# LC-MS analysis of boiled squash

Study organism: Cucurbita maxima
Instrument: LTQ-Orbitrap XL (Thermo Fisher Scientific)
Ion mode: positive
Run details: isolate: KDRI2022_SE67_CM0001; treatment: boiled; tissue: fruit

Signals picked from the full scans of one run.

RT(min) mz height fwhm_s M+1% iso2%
49.67 144.982 1.3e6 17 - -
49.80 144.982 1.1e6 14 - -
50.02 639.402 1.7e6 32 - -
50.02 144.982 1.2e6 15 - -
50.12 640.405 7.5e5 32 - -
50.48 144.982 1.1e6 14 - -
50.65 144.982 1.1e6 12 - -
50.65 391.284 6.2e5 29 28 -
50.90 144.982 8.9e5 6 - -
51.28 144.982 7.7e5 9 - -
51.70 415.042 8.1e5 18 13 37
51.73 280.263 1.9e6 14 19 2
51.75 885.553 7.2e5 151 - -
51.83 961.586 2.5e6 54 60 18
51.93 607.291 7.7e5 22 37 -
51.95 956.631 1.6e6 43 53 17
52.00 615.498 3.4e6 30 42 9
52.07 309.997 7.5e5 810 12 -
52.50 308.000 8.0e5 877 - -
52.52 380.032 4.3e6 944 16 10
52.52 379.038 2.0e6 946 - -
52.75 617.514 7.1e5 27 45 -
52.75 1120.700 6.2e5 30 61 21
52.90 1126.660 1.0e6 36 30 -
53.02 144.982 1.2e6 9 - -
53.25 144.982 1.6e6 12 - -
53.45 146.980 9.4e5 42 - -
53.63 639.402 2.4e6 18 43 9
53.63 144.982 2.0e6 26 - -
53.63 599.409 1.6e6 37 45 8
53.76 144.982 2.2e6 23 - -
53.91 585.430 1.8e6 20 39 8
53.91 583.415 1.5e6 20 52 -
54.01 144.982 1.7e6 8 - -
54.04 146.980 9.1e5 21 - -
54.24 144.982 2.1e6 12 - -
54.49 144.982 1.6e6 12 - -
54.62 146.980 9.4e5 4 - -
54.64 144.982 2.0e6 18 - -
54.72 797.517 7.2e6 25 51 14
